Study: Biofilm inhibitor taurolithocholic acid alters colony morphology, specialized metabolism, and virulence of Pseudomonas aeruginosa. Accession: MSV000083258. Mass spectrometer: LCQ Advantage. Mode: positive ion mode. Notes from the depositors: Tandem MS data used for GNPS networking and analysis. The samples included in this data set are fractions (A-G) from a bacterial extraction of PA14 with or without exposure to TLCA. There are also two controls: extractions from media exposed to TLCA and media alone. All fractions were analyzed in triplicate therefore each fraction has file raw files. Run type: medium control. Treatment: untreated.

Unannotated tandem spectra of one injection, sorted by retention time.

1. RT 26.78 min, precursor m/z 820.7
461.6=28
621.9=100
624.4=71
693.1=38
702.2=62
729.1=6
740.5=61
774.2=18
784.0=16
820.7=75

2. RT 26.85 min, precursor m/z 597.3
249.5=40
305.7=85
361.5=73
417.6=100
466.7=42
484.8=42
498.2=48
540.9=81
541.6=55
578.9=79

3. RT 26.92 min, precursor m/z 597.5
298.6=17
305.5=31
354.6=28
361.4=43
417.6=47
466.8=23
485.0=54
498.3=25
541.3=100
578.9=47

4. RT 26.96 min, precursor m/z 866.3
334.6=12
348.5=8
475.0=70
475.9=21
491.2=13
492.2=20
493.3=9
506.4=89
507.6=30
866.0=100

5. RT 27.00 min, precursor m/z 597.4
305.5=53
354.5=37
361.5=93
362.2=23
417.7=100
466.8=43
485.1=46
498.4=37
541.2=88
578.9=62

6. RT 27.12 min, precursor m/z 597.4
305.6=66
354.5=37
361.6=41
417.5=52
418.1=23
466.7=26
485.0=46
498.4=31
541.3=100
578.8=40

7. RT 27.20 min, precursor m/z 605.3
369.4=5
409.8=6
418.0=4
425.7=23
437.0=4
482.9=4
493.1=54
549.2=100
594.9=35
605.1=4

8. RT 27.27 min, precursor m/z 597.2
298.4=28
305.5=46
354.5=46
361.6=73
417.7=57
466.8=49
484.9=40
498.5=38
541.0=100
578.9=49

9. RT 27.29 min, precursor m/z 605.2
369.6=7
410.0=7
425.6=17
436.9=4
482.8=7
493.0=49
549.1=100
594.9=29
595.8=3
605.1=10

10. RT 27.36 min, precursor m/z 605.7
369.6=6
410.0=2
418.6=4
425.6=9
426.3=5
493.1=37
549.2=100
595.0=12
605.8=4

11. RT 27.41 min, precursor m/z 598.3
298.7=12
306.2=13
354.7=22
361.5=10
362.2=31
417.6=30
418.4=20
485.6=37
541.5=100
542.1=16

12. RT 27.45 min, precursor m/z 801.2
368.4=12
591.3=13
595.9=43
627.2=15
674.9=16
728.5=47
743.2=40
799.6=4
801.2=100

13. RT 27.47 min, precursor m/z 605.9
369.7=3
410.0=3
425.6=15
426.3=2
437.1=3
493.1=36
549.3=100
550.3=3
594.9=11
605.8=9

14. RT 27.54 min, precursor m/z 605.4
313.5=4
361.8=3
369.5=8
410.0=6
425.6=45
426.3=4
493.1=65
549.1=100
595.0=25
605.1=13

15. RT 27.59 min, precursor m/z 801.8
428.0=11
433.3=6
450.5=14
565.0=100
606.1=7
663.2=22
726.8=39
739.3=23

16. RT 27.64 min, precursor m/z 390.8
148.9=100
162.9=4
166.6=54
180.6=5
260.3=28
278.6=72

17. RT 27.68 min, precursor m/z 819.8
368.6=46
632.2=18
638.5=52
672.7=20
748.7=23
784.3=36
787.1=22
810.1=53
818.3=15
819.9=100

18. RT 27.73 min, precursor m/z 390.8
112.6=4
148.9=100
162.8=7
166.6=66
180.5=5
260.4=28
277.7=3
278.6=84

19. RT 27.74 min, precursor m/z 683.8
268.8=4
298.5=5
340.8=7
354.7=14
358.4=57
372.5=15
386.0=5
428.7=100
444.8=5
460.3=6

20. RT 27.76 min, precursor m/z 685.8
354.8=8
355.7=9
358.5=18
359.6=17
386.2=4
428.7=57
429.7=100
430.8=6
460.5=6
461.5=4

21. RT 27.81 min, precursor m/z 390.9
148.9=100
162.9=2
165.9=2
166.7=49
180.5=4
260.3=19
278.6=73

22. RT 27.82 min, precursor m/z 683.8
293.0=4
325.2=6
354.7=13
357.6=6
358.4=37
372.4=9
386.3=3
428.7=100
460.4=8
493.4=4

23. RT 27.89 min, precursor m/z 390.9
112.6=4
148.9=100
162.8=5
166.6=56
180.6=6
260.3=19
277.8=4
278.7=70

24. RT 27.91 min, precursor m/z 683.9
284.6=5
340.6=3
354.7=12
356.6=3
358.4=48
372.5=9
386.4=2
428.7=100
460.4=7

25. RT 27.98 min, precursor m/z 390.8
112.6=4
148.9=100
162.9=5
166.6=39
180.6=3
259.5=3
260.4=14
278.7=84

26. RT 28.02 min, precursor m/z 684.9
284.6=3
354.8=11
358.4=17
359.6=4
372.4=6
428.7=100
429.8=16
444.6=4
460.5=6

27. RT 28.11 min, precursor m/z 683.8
224.6=4
238.5=13
354.9=17
357.4=11
358.0=18
358.6=20
371.8=12
390.5=4
428.7=100
444.8=7

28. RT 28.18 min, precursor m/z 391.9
112.5=6
148.9=100
149.7=2
166.6=49
180.7=3
259.0=3
260.3=39
277.5=4
278.6=99

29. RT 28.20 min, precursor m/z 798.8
505.0=26
514.9=2
610.3=57
611.4=12
686.9=47
688.5=33
723.7=7
770.5=18
798.5=100

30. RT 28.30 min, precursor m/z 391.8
112.5=4
148.9=100
149.8=2
166.6=50
259.1=4
259.7=3
260.4=29
277.9=8
278.7=86

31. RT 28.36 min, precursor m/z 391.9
112.6=3
148.9=100
149.9=3
166.7=45
258.6=2
259.8=20
260.6=19
278.6=92
279.7=2

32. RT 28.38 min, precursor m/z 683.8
267.0=6
298.6=5
354.8=11
357.9=11
358.5=23
428.8=100
487.8=7
488.6=7
666.2=5
684.1=10

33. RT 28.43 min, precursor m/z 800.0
370.2=28
552.8=57
561.7=100
604.3=23
712.3=77
726.9=55
730.9=67
763.2=81
781.1=36
800.3=49

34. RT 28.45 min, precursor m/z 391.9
112.5=4
148.9=100
163.0=3
166.6=49
259.7=8
260.4=38
278.6=90
279.6=3

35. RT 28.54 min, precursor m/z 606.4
363.2=4
410.3=5
418.8=4
493.4=30
494.1=5
549.0=6
549.7=100
595.0=5
596.1=5
606.3=4

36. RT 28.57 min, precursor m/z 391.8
112.6=3
148.9=100
166.7=47
180.6=2
259.5=7
260.4=25
277.7=2
278.6=91
279.7=4

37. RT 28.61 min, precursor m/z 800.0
492.5=38
691.4=100
783.2=3
789.3=12
796.3=27

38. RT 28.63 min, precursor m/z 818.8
462.4=38
623.4=49
672.8=25
682.1=16
715.0=58
730.8=16
746.5=36
758.6=35
776.6=21
818.7=100

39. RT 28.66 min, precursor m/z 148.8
103.5=2
116.5=40
117.2=2
118.2=1
119.0=1
130.5=2
134.6=4
148.9=100

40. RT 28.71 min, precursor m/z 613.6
305.8=34
361.7=57
386.7=100
418.3=96
433.0=52
462.8=73
549.5=31
575.0=83
581.5=31
611.0=61

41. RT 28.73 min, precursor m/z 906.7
266.7=4
284.7=3
298.5=5
324.9=7
340.8=5
354.7=30
358.4=33
428.7=100
429.8=8
502.6=4

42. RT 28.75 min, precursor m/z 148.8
104.7=1
115.0=4
115.7=2
116.6=26
120.8=4
128.5=2
130.6=12
134.5=10
135.2=3
148.9=100

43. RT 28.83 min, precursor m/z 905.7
280.7=6
298.4=8
324.9=12
340.7=6
354.7=20
357.7=11
358.5=43
427.8=6
428.7=100
905.6=8

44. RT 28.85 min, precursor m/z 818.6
418.1=32
522.5=30
595.6=25
622.5=19
691.5=29
705.4=94
791.6=37
799.9=60
802.3=23
818.3=100

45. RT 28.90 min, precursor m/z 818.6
419.5=44
429.4=49
443.9=75
622.8=100
705.1=33
728.9=24
787.3=41
794.1=56
810.4=43
818.6=57

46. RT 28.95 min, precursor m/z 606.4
362.9=2
410.5=5
492.9=2
493.6=28
549.6=100
550.2=15
595.1=5
596.0=5

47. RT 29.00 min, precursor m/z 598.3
299.2=20
354.6=17
355.3=12
410.8=30
485.2=24
486.0=16
541.5=100
542.2=13
578.9=10
579.9=16

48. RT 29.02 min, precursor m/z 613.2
355.8=32
386.7=78
416.7=30
417.8=63
498.8=72
509.9=58
528.9=61
574.9=72
575.8=100
611.2=33

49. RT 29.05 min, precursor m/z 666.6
358.9=14
416.7=9
470.9=9
652.6=10
657.3=18
665.0=4
666.2=100

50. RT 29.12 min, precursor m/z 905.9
280.8=10
284.3=5
298.5=9
325.0=13
340.8=12
342.2=6
354.8=26
357.2=6
358.4=59
428.7=100

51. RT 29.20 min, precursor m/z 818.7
334.0=61
533.0=67
577.3=45
581.0=40
622.1=48
684.6=74
688.6=48
692.3=53
786.7=43
818.6=100

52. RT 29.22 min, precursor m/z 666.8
353.1=18
359.4=46
415.1=25
467.6=21
471.5=65
491.9=38
586.8=24
589.8=35
609.9=21
666.6=100

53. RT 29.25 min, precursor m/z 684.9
284.7=4
341.0=3
354.8=13
358.5=18
359.4=3
428.8=100
429.7=7
444.7=3
685.1=3

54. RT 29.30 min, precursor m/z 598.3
298.7=53
354.5=41
355.4=30
362.1=12
410.8=58
485.2=43
540.9=30
541.7=100
578.9=18
579.8=24

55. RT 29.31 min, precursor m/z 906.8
284.4=3
298.4=9
325.0=4
340.8=4
342.6=5
354.8=28
358.4=27
428.7=100
429.8=10
502.6=5

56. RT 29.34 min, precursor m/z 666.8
471.2=100
474.9=21
520.8=45
609.2=32
620.7=19
631.1=14
634.8=15
643.0=36
664.9=31
667.1=45

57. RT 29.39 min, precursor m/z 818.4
411.8=52
505.9=62
535.2=69
597.0=97
628.4=55
651.4=53
714.9=87
785.0=74
787.1=50
818.8=100

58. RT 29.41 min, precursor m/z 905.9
280.8=6
284.5=6
298.5=9
324.9=9
340.8=5
342.4=7
354.7=34
357.6=6
358.5=29
428.7=100

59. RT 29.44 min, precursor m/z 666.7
352.7=15
424.9=13
471.2=11
539.2=52
555.0=19
620.5=47
622.9=21
642.8=14
648.7=27
666.8=100

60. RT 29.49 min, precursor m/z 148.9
116.6=52
117.2=2
120.7=10
129.7=7
130.8=8
132.8=3
133.6=2
134.3=1
137.5=3
148.8=100

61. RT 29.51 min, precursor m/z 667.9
304.1=22
472.0=24
472.7=19
496.2=20
512.3=15
548.2=15
558.5=21
600.6=19
651.8=14
668.0=100

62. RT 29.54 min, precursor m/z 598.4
298.7=20
354.4=24
355.1=31
362.2=13
402.5=14
410.4=15
411.2=13
485.6=30
541.7=100
580.0=14

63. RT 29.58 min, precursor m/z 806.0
236.6=11
412.3=11
412.9=32
414.1=100
414.9=28
488.9=12
543.5=9
610.2=17
685.0=21
805.7=55

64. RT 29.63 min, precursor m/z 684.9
238.6=3
294.3=6
354.8=20
358.2=19
372.5=4
428.7=100
429.8=3
488.9=4
589.1=3
685.0=13

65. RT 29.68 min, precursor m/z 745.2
337.1=20
389.3=29
549.0=100
688.5=80
696.2=48
699.6=29
714.0=57
721.3=24
726.5=27
745.3=38

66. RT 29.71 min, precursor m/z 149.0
92.5=3
115.9=3
116.6=37
120.7=2
130.4=4
134.5=13
148.9=100

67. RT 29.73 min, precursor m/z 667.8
344.0=28
367.8=12
409.1=11
472.1=100
472.7=50
480.2=18
538.9=10
602.3=15
617.4=54
631.0=19

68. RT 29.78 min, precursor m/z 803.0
403.9=35
451.1=44
460.8=63
489.5=100
656.2=29
692.3=7
715.0=63
774.1=47
779.1=47
803.4=30

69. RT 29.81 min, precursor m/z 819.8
403.0=55
523.2=25
571.2=25
623.5=100
700.9=53
731.8=22
745.8=51
760.9=46
789.4=31
819.5=34

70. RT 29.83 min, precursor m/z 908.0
280.8=9
354.7=50
355.7=13
356.8=12
358.5=39
359.3=26
428.7=100
429.7=89
430.7=35
503.7=9

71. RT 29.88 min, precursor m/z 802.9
267.7=40
416.5=15
488.9=29
535.2=15
607.0=33
690.3=44
691.0=9
699.6=100
776.6=13
785.8=11

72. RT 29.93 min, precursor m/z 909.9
354.7=39
355.8=40
356.8=31
357.8=26
358.9=39
360.4=36
428.7=72
429.7=100
430.7=98
431.7=71

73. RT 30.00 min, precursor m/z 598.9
354.6=12
355.4=13
362.5=14
411.6=12
418.9=17
485.4=13
486.3=25
542.0=100
542.8=12
580.9=12
